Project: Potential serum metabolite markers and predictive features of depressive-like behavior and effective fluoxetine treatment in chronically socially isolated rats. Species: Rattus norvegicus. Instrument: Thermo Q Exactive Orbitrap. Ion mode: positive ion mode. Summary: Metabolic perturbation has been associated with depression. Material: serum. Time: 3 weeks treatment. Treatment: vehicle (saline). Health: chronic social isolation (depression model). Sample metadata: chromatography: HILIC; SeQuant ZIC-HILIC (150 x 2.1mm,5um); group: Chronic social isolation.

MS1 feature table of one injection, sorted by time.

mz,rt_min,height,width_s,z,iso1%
430.874,11.64,1.1e5,16,-,-
132.987,11.64,1.0e5,29,-,-
134.007,11.64,1.0e5,26,-,-
160.034,11.64,8.4e4,23,-,-
757.903,11.70,1.1e6,10,-,-
825.891,11.70,8.9e5,10,-,-
260.011,11.70,7.6e5,10,-,-
86.096,11.70,5.6e5,316,-,-
662.395,11.70,4.6e5,10,2,43
240.078,11.70,2.7e5,254,-,-
241.970,11.70,2.3e5,33,-,-
64.019,11.70,2.0e5,26,-,-
420.884,11.70,9.3e4,26,-,-
526.932,11.70,8.8e4,26,-,-
488.871,11.70,8.5e4,29,-,-
444.978,11.75,9.7e5,13,-,-
376.991,11.75,9.6e5,13,-,-
219.097,11.75,6.0e5,10,-,-
263.061,11.75,4.0e5,10,-,-
130.062,11.75,3.2e5,13,-,-
139.119,11.75,2.2e5,138,-,-
174.997,11.75,1.3e5,13,-,-
231.170,11.81,6.9e5,13,-,-
406.952,11.81,4.6e5,29,-,-
120.081,11.81,2.8e5,280,-,-
365.104,11.81,2.2e5,13,-,-
90.980,11.81,1.7e5,23,-,-
64.011,11.81,1.7e5,16,-,-
242.925,11.81,1.3e5,13,-,-
226.917,11.81,8.4e4,20,-,-
556.859,11.81,7.7e4,29,-,-
874.949,11.86,1.3e6,16,2,120
885.940,11.86,1.2e6,16,2,88
852.967,11.86,1.1e6,13,2,127
896.931,11.86,6.0e5,13,2,97
84.057,11.86,5.9e5,65,-,-
90.974,11.86,4.7e5,13,-,-
83.052,11.86,1.0e5,46,-,-
181.008,11.86,9.0e4,33,-,-
186.106,11.91,4.1e5,13,-,-
235.066,11.91,3.1e5,20,-,-
255.977,11.97,1.2e6,10,-,-
213.084,11.97,3.7e5,10,-,-
391.952,11.97,2.6e5,13,-,-
284.330,11.97,5.5e4,59,-,-
299.182,11.97,5.4e4,49,-,-
218.138,11.97,3.4e4,39,-,-
101.071,12.02,7.8e5,13,-,-
148.073,12.02,6.6e5,13,-,-
117.066,12.02,6.5e5,10,-,-
151.047,12.02,6.5e5,10,-,-
102.055,12.02,3.9e5,33,-,-
132.054,12.02,2.9e5,10,-,-
304.149,12.02,1.5e5,10,-,-
80.049,12.02,1.1e5,62,-,-
242.021,12.02,1.0e5,20,-,-
79.043,12.08,6.0e5,13,-,-
124.089,12.08,1.1e5,20,-,-
212.012,12.08,8.6e4,13,-,-
202.107,12.08,5.3e4,42,-,-
175.107,12.08,5.2e4,26,-,-
125.076,12.08,3.6e4,56,-,-
123.085,12.13,1.2e6,36,1,10
149.026,12.13,9.8e5,13,-,-
144.982,12.13,8.4e5,13,-,-
114.066,12.13,7.6e5,43,1,6
88.039,12.13,5.6e5,20,1,12
72.081,12.13,5.5e5,111,-,-
141.113,12.13,5.1e5,43,-,-
283.139,12.13,4.2e5,13,-,-
285.988,12.13,1.6e5,20,-,-
133.105,12.13,1.6e5,247,-,-
150.058,12.13,1.5e5,128,-,-
544.338,12.13,1.4e5,52,-,-
83.069,12.13,1.1e5,23,-,-
190.031,12.13,8.9e4,13,-,-
240.105,12.13,8.3e4,42,-,-
157.097,12.13,7.7e4,82,-,-
282.118,12.13,7.6e4,19,-,-
126.022,12.13,7.4e4,43,-,-
238.111,12.13,6.8e4,96,-,-
239.013,12.13,6.1e4,29,-,-
215.125,12.13,5.7e4,42,-,-
239.097,12.13,4.3e4,139,-,-
156.072,12.13,3.5e4,86,-,-
152.026,12.13,3.4e4,244,-,-
159.121,12.13,3.0e4,23,-,-
204.134,12.13,2.8e4,23,-,-
74.096,12.19,1.1e6,33,-,-
60.056,12.19,4.6e5,29,-,-
87.055,12.19,4.4e5,13,-,-
146.081,12.19,4.1e5,115,-,-
116.034,12.19,2.7e5,10,-,-
496.339,12.19,2.4e5,148,1,33
154.021,12.19,2.2e5,13,-,-
106.053,12.19,2.0e5,13,-,-
189.087,12.19,1.8e5,10,-,-
203.102,12.19,1.5e5,13,-,-
74.024,12.19,1.5e5,16,-,-
546.352,12.19,1.0e5,26,-,-
110.060,12.19,8.9e4,46,-,-
157.061,12.19,7.4e4,13,-,-
566.321,12.19,6.4e4,29,-,-
145.105,12.19,5.3e4,43,-,-
81.042,12.19,5.1e4,102,-,-
808.580,12.19,3.9e4,39,-,-
832.577,12.19,3.7e4,13,-,-
136.048,12.19,3.6e4,59,-,-
83.059,12.24,1.3e6,20,-,-
173.092,12.24,1.1e6,13,-,-
120.065,12.24,6.1e5,46,1,6
74.060,12.24,5.4e5,39,-,-
277.038,12.24,4.7e5,13,-,-
127.086,12.24,4.7e5,13,-,-
150.076,12.24,3.5e5,13,-,-
234.082,12.24,3.1e5,13,-,-
165.088,12.24,1.8e5,13,-,-
107.047,12.24,1.7e5,10,-,-
336.191,12.24,9.4e4,16,-,-
138.055,12.24,9.3e4,39,-,-
200.995,12.24,8.8e4,13,-,-
92.046,12.24,8.0e4,13,-,-
118.079,12.24,7.5e4,16,-,-
229.154,12.24,3.5e4,39,-,-
331.110,12.24,3.4e4,30,-,-
177.134,12.24,2.9e4,43,-,-
134.081,12.24,2.2e4,26,-,-
896.483,12.29,5.8e5,13,2,116
249.107,12.29,5.6e5,13,-,-
277.102,12.29,2.2e5,10,-,-
81.046,12.29,1.1e5,29,-,-
140.070,12.29,4.4e4,125,-,-
133.063,12.29,3.5e4,145,-,-
83.075,12.29,2.3e4,23,-,-
139.055,12.35,5.4e5,13,-,-
178.008,12.35,2.6e5,13,-,-
234.097,12.35,1.1e5,26,-,-
199.990,12.35,1.1e5,16,-,-
252.107,12.35,9.2e4,26,-,-
135.048,12.35,8.5e4,10,-,-
183.019,12.35,7.7e4,13,-,-
238.089,12.35,6.8e4,20,-,-
195.057,12.35,2.2e4,30,-,-
138.995,12.40,4.3e5,43,-,-
180.021,12.40,1.5e5,132,-,-
183.989,12.40,1.1e5,46,-,-
169.977,12.40,7.0e4,39,-,-
157.006,12.40,6.9e4,175,-,-
137.987,12.40,4.8e4,129,-,-
155.974,12.40,4.6e4,46,-,-
152.995,12.40,3.0e4,96,-,-
83.081,12.46,3.7e4,30,-,-
162.058,12.46,2.4e4,43,-,-
74.096,12.51,1.3e6,13,-,-
88.076,12.51,7.3e5,39,-,-
84.081,12.51,6.0e5,72,-,-
164.091,12.51,2.9e5,13,-,-
166.086,12.51,2.6e5,254,-,-
309.128,12.51,1.9e5,30,1,16
310.112,12.51,9.0e4,26,-,-
138.055,12.51,8.3e4,20,-,-
270.977,12.51,5.8e4,17,-,-
100.039,12.51,4.2e4,102,-,-
273.082,12.51,3.8e4,17,-,-
292.102,12.51,3.2e4,26,-,-
216.922,12.51,3.1e4,13,-,-
107.967,12.51,2.7e4,17,-,-
86.023,12.51,2.7e4,99,-,-
229.118,12.57,1.2e6,33,1,10
375.202,12.57,1.2e5,13,-,-
129.074,12.57,2.2e4,89,-,-
283.121,12.57,2.1e4,13,-,-
129.102,12.62,7.9e5,17,1,7
113.107,12.62,4.5e5,17,-,-
402.125,12.62,2.7e5,20,1,21
860.470,12.62,5.9e4,13,-,-
406.132,12.62,4.9e4,17,-,-
74.096,12.68,1.3e6,36,-,-
84.057,12.68,5.9e5,30,-,-
60.056,12.68,5.6e5,73,-,-
141.113,12.68,4.8e5,20,1,9
146.980,12.68,4.3e5,234,-,-
130.159,12.68,4.0e5,36,-,-
302.207,12.68,2.8e5,36,1,14
188.055,12.68,2.1e5,13,-,-
227.063,12.68,1.9e5,17,-,-
142.050,12.68,1.1e5,17,-,-
76.076,12.68,8.3e4,330,-,-
242.075,12.68,7.4e4,122,-,-
83.055,12.68,7.3e4,30,-,-
177.087,12.68,5.5e4,13,-,-
156.042,12.68,3.9e4,106,-,-
309.224,12.68,3.3e4,33,-,-
139.086,12.68,3.0e4,99,-,-
214.058,12.73,9.9e5,10,-,-
70.065,12.73,9.4e5,13,1,4
220.066,12.73,7.9e5,16,-,-
177.100,12.73,4.2e5,20,-,-
115.086,12.73,4.1e5,13,-,-
114.055,12.73,3.6e5,13,-,-
